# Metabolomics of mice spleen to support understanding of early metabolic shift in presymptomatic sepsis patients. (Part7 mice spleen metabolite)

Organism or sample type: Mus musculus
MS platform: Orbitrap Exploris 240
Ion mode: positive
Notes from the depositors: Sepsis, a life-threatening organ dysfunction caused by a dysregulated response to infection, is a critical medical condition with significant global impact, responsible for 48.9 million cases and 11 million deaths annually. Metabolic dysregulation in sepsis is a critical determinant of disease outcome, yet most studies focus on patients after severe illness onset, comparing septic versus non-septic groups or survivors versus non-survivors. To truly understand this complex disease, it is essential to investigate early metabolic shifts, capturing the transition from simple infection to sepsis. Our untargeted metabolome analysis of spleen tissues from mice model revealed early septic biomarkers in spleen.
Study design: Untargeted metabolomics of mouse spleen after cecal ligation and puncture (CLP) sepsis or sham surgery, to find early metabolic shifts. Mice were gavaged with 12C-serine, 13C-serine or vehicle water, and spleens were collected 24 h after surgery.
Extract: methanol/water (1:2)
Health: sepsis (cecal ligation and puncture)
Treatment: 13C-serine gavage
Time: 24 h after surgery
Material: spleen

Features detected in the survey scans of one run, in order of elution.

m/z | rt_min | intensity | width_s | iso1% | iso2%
338.148 | 6.34 | 3.5e5 | 5 | - | -
475.278 | 6.34 | 3.1e5 | 3 | - | -
574.641 | 6.35 | 3.1e6 | 3 | 101 | -
397.261 | 6.35 | 2.2e6 | 3 | - | -
292.129 | 6.35 | 2.2e6 | 3 | - | -
681.873 | 6.35 | 2.1e6 | 3 | - | -
130.159 | 6.35 | 1.9e6 | 3 | - | -
836.416 | 6.35 | 1.8e6 | 3 | 86 | -
120.081 | 6.35 | 1.6e6 | 4 | - | -
259.105 | 6.35 | 1.5e6 | 3 | - | -
907.825 | 6.35 | 1.3e6 | 3 | 163 | -
269.095 | 6.35 | 1.1e6 | 3 | - | -
538.285 | 6.35 | 9.0e5 | 3 | - | -
586.830 | 6.35 | 6.3e5 | 3 | - | -
861.458 | 6.35 | 5.6e5 | 3 | - | -
690.710 | 6.35 | 5.0e5 | 3 | 119 | -
545.499 | 6.35 | 4.7e5 | 3 | - | -
478.231 | 6.35 | 3.9e5 | 3 | - | -
330.202 | 6.35 | 3.6e5 | 5 | - | -
546.267 | 6.36 | 2.4e6 | 3 | 61 | -
693.831 | 6.36 | 2.4e6 | 3 | 74 | -
699.131 | 6.36 | 2.0e6 | 3 | 12 | -
699.381 | 6.36 | 1.7e6 | 3 | - | -
327.201 | 6.36 | 1.6e6 | 3 | - | -
462.890 | 6.36 | 1.4e6 | 3 | 88 | -
481.751 | 6.36 | 1.3e6 | 3 | 57 | -
698.881 | 6.36 | 1.1e6 | 3 | 41 | -
839.120 | 6.36 | 1.1e6 | 3 | 128 | -
843.792 | 6.36 | 1.1e6 | 3 | 114 | -
393.213 | 6.36 | 9.9e5 | 4 | - | -
199.144 | 6.36 | 9.5e5 | 4 | - | -
407.767 | 6.36 | 9.3e5 | 2 | - | -
883.487 | 6.36 | 8.9e5 | 3 | 142 | -
530.696 | 6.36 | 8.6e5 | 2 | - | -
699.632 | 6.36 | 8.1e5 | 3 | - | -
629.842 | 6.36 | 7.8e5 | 3 | - | -
633.597 | 6.36 | 6.3e5 | 3 | - | -
630.093 | 6.36 | 6.0e5 | 2 | - | -
530.495 | 6.36 | 5.2e5 | 3 | - | -
385.244 | 6.36 | 4.8e5 | 3 | - | -
